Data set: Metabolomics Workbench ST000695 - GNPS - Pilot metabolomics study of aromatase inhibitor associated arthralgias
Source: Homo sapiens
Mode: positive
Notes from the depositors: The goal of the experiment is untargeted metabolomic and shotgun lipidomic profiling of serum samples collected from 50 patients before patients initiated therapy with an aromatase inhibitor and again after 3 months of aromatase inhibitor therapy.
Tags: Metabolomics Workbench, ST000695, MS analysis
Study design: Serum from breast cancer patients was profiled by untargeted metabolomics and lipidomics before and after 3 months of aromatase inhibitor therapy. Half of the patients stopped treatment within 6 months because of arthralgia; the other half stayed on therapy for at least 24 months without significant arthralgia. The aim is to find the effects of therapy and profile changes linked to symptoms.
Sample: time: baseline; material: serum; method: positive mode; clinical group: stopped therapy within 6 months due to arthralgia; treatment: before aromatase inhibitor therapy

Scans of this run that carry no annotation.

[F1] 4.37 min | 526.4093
526.4103:999 177.0916:739 327.1849:256 133.0654:94 509.4018:33

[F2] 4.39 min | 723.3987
723.3990:999 59.0622:100 663.3710:44 682.2115:33 700.2344:31 222.1556:25 237.0832:15 665.3362:14 706.3622:13 682.2432:13 217.0152:7 81.0426:7 721.0950:7 173.1523:6 583.2348:6

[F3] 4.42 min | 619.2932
619.2968:999 589.2874:213 563.2180:47 533.2092:21 117.0076:15 321.2558:11 117.0157:10

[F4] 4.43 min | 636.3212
619.2913:999 589.2842:134 636.3179:104 563.2283:45

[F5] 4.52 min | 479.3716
479.3730:999 372.1003:526 356.0714:384 282.0522:252 419.3549:247 461.3658:151 281.0509:142 371.1007:129 298.0846:125 355.0672:118 223.0617:92 444.3503:87 224.0638:80 297.0833:75 268.0010:73 300.0642:64 266.9981:55 443.3473:52

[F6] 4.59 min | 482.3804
177.0908:999 283.1662:974 133.0655:378 465.3469:303 447.3536:200 441.3071:155 177.1149:84 437.3520:66 283.0473:53 89.0604:50 465.3975:45 373.1085:41

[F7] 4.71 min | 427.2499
427.2513:999 179.0009:152 194.9948:104 180.9783:58 247.0591:58 410.4069:32 261.0873:32 210.9946:28 196.9696:28 164.9835:27 232.9900:27 245.0589:25 164.9982:15 409.3540:8 364.9928:7 347.1485:7

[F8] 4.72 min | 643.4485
626.4102:999 506.3498:234 119.0862:105 386.2924:82 488.3425:76 240.2382:73 120.0880:59 385.3114:43

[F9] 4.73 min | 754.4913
417.1572:999 754.4904:333 338.3436:110 698.1938:53 59.0628:50 671.1619:42

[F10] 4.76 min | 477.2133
417.1581:999 335.1765:508 361.0960:335 279.1138:264 271.2061:183 223.0517:144 305.0326:115 215.1438:96

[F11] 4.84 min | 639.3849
622.3104:999 566.2483:366 510.1862:282 509.1828:195 454.1251:113 565.2467:100 336.1806:99 621.3090:91 335.1767:82 453.1212:73 279.1140:72 272.2086:59 223.0514:58 280.1174:58 271.2053:47 623.9457:43

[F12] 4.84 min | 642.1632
625.3209:999 624.3198:259 569.2556:136 513.1977:127 512.1947:126 568.2551:75 511.1902:65

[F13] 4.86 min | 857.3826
237.0822:999 857.3771:473 195.0353:224

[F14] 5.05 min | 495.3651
419.3511:999 495.3683:655 153.0546:189 125.0617:67

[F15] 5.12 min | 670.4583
670.4672:999 653.4398:372 519.3683:247 625.4065:173 385.2959:173 501.3571:96 119.0859:69 239.2356:52 505.3457:25 105.0712:24

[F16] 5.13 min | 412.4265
59.0634:999 412.4297:877 395.3884:138 395.3602:128 395.2585:117 232.9846:102 100.1129:83 217.0229:51 175.1312:46 311.0131:42

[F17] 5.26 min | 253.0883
195.0358:999 116.9681:439 59.0628:374 253.0888:102 134.9779:58

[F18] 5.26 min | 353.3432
232.9813:999 353.3400:740 148.8880:454 250.9940:402 292.9991:358 69.0712:212 336.2864:182 329.0276:180 311.0062:175 146.8752:150 293.0087:82 69.0925:41

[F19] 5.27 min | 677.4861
184.0733:999 185.0759:326 186.0772:132

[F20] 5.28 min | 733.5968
675.5411:999 184.0724:466

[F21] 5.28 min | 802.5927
784.5851:999 802.5860:768 184.0740:213

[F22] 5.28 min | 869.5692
675.5424:999 184.0726:200 869.5709:191

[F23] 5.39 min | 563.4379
563.4393:999 59.0635:212 369.3712:87 545.4926:82 195.0413:51 487.3849:31 499.4660:25 445.3769:24 369.3869:14

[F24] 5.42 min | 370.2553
370.2597:999 361.2526:259 162.9476:178 262.2534:170 353.3398:82 180.9648:56 222.0164:56 86.0986:21 118.9174:20 252.1518:20 136.9314:19 240.0421:19 104.1094:19 166.0641:16 118.9257:14 264.2715:14 109.1026:13 81.0704:11

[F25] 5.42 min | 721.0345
721.0359:999 691.5012:95 500.4889:90 518.4887:56 680.4255:44 184.0744:42 621.3292:41 518.5114:31 691.0060:26 501.4719:24 690.9889:24 681.4524:22 650.4372:21 519.4971:21 262.2594:20 621.3625:17 654.3988:14 501.4878:14

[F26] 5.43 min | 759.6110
701.5597:999 184.0735:320

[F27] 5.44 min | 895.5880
701.5588:999 895.5880:202 184.0733:151

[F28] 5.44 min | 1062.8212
701.5596:999 723.5446:986 1062.8245:605 664.4609:175 724.5372:114 184.0718:104 712.5599:74 702.5477:48 683.5411:47 1004.6175:40

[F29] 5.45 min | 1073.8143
723.5413:999 1073.8177:578 664.4658:156 540.4750:71 724.5563:59

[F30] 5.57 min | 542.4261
542.4301:999 114.0666:227 507.3317:153 225.0080:58 495.3002:42 243.0197:39 101.0607:37 525.3517:22 241.0010:20 165.0920:19 501.3610:18 525.3694:17 525.3015:14 235.0239:12 253.0320:12 217.1437:11 507.3770:10 507.4810:10

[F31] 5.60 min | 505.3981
505.3997:999 59.0631:737 470.3739:53 447.3684:34

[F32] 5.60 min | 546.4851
546.4801:999 100.1129:635

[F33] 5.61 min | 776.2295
776.2336:999 355.0688:409 371.1006:396 184.0731:375 445.1181:211 341.0181:210 741.1907:203 429.0859:197 503.1096:160 281.0486:155 223.0645:69 593.4629:61 519.1381:58 267.0002:53 415.0296:44 297.0814:37 185.0757:30 299.0696:28

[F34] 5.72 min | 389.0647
195.0359:999 371.0547:226 116.9677:221 389.0624:59

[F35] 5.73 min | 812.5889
754.5333:999 812.6001:403 184.0743:168 806.5104:61

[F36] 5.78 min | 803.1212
219.1750:999 220.1781:469 785.5263:151

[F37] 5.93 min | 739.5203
739.5265:999 598.4873:141 184.0731:123 703.5826:99 705.5854:94 704.5756:94 703.5549:78 185.0821:48 598.5039:43 59.0649:31

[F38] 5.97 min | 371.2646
371.2669:999 362.2598:267 162.9465:253 264.2667:151 268.2649:97 195.0358:88 222.0207:59 362.2805:30 341.7253:29 82.0716:28 118.9215:26 252.1551:25 136.9309:18 83.0861:14 239.1442:12

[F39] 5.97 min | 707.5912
707.5823:999 184.0730:182 186.0783:131 185.0764:100 187.0810:37 689.5770:16 705.3043:13 188.0821:9

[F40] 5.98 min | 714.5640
703.5753:999 666.4828:411 714.5544:360 184.0740:338 573.4875:338 542.4892:267

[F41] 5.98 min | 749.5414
749.5507:999 682.4810:341 542.4916:254 666.4670:169 682.4527:142 184.0730:133 742.5140:119 500.3187:97 704.5969:87 574.4840:78 704.5585:58 690.4916:57 573.4882:52 722.5466:29

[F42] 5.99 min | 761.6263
703.5748:999 184.0736:257 761.6247:148

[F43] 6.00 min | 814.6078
756.5532:999 814.6057:165 184.0735:126

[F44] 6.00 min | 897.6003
703.5744:999 897.6020:187 184.0734:171

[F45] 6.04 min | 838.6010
780.5530:999 838.6046:217 184.0739:110

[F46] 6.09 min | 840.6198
782.5686:999 840.6197:173 184.0738:123

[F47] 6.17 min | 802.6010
744.5507:999 184.0745:142 219.1755:124 743.4612:66 619.4695:58 220.1788:40

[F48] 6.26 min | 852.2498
852.2510:999 355.0705:196 373.0995:130 371.1010:127 357.0711:117 817.2208:93 372.0998:91 445.1185:87 356.0699:83 447.1188:80 341.0171:75 429.0888:75 431.0823:73 343.0129:72 794.5789:56 430.0863:49 806.5668:40 281.0565:37

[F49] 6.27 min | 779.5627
733.5572:999 184.0733:751 732.5504:741 734.5581:621 779.5734:173 751.5558:93 735.5524:89 596.4777:83 735.5853:83 730.5866:75 729.5970:60 185.0761:51 752.5863:42

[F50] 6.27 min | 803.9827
783.5717:999 782.5681:878 184.0731:858 784.5720:213 745.5469:88 185.0776:88

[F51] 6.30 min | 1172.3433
1172.3353:999 806.5691:914 782.5682:402 732.5497:316 804.5530:155 184.0731:133 828.5475:114 783.5732:90 807.5607:88 756.5453:84 770.5693:74 755.5411:67 718.5915:64 780.5591:64 758.5609:62 829.5593:58 730.5627:57 717.5790:40

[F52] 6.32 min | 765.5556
624.5071:999 579.5341:120 580.5385:114 623.5028:85

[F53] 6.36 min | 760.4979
184.0731:999 185.0761:502 186.0779:222 758.1284:89 125.0000:49

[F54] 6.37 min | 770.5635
770.5693:999 581.5404:531 184.0737:243 758.5671:136 580.5383:107 759.5711:97 579.5334:67 753.5542:45 760.5762:39

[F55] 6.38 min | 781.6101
781.6144:999 184.0735:458 722.4811:202 598.4892:164 758.5687:105 576.5067:47 597.4847:40 721.4742:33 760.5756:33 759.5701:29 761.5765:27 146.9822:20 763.6158:19 762.5670:19

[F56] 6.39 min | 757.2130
184.0732:999 185.0768:114 733.5611:85 754.5550:52 86.0982:50 502.2815:42

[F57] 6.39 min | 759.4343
184.0729:999 185.0756:325 757.1346:115 125.0003:82

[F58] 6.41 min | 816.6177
758.5685:999 816.6201:152 184.0734:133

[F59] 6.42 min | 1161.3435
758.5674:999 782.5660:619 806.5652:315 759.5741:127 1161.3444:107 781.5513:102 780.5497:102 184.0741:101

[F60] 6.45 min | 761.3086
184.0734:999 185.0763:318 186.0776:182

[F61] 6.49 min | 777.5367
777.5433:999 758.5649:139 502.3273:119 478.3282:94 649.4265:57 575.4973:44 737.4437:37 184.0737:36 637.4258:21 443.2559:17 599.4960:17 760.5712:16 759.5817:16 490.2949:11 502.2565:11 719.5788:9 761.5824:9 759.5518:8

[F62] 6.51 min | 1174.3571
758.5677:999 782.5670:577 784.5818:539 806.5679:499 808.5826:406 1174.3571:390 780.5485:257 759.5724:205 184.0733:165 832.5860:152 781.5547:130 809.5886:112 785.5969:98 807.5678:93 805.5523:61 747.5683:56 831.5771:53 783.5592:52

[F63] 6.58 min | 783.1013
184.0735:999 758.5693:75 780.5498:72 781.5544:59 759.5740:49

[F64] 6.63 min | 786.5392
184.0729:999 185.0760:489 186.0775:203 784.0596:106

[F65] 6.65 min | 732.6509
184.0728:999 185.0760:368 714.5965:89 730.2535:55 124.9999:43

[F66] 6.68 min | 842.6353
784.5834:999 842.6373:149 184.0735:102

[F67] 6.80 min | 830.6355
772.5811:999 830.6357:304 184.0730:151

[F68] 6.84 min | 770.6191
184.0731:999 761.5859:798 762.5900:684 760.5806:435 763.5917:221 185.0761:212 186.0773:76 629.5433:59

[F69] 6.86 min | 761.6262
184.0731:999 185.0759:389 759.1440:165 125.0003:77

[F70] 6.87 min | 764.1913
184.0734:999 185.0761:363 186.0772:267 760.5918:62 187.0812:48 579.5302:47

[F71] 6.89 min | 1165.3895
760.5797:999 810.6003:434 761.5808:167 1165.3735:112 184.0734:77 784.5772:51 835.5997:42 768.5818:40

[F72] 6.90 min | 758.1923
184.0735:999

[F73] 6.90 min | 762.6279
184.0730:999 185.0761:500 186.0779:219 760.1356:94

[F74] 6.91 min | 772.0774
184.0732:999 760.5831:592 761.5878:475 772.0752:122 185.0759:115 723.4912:94 599.5001:70 724.4930:61 766.5747:53
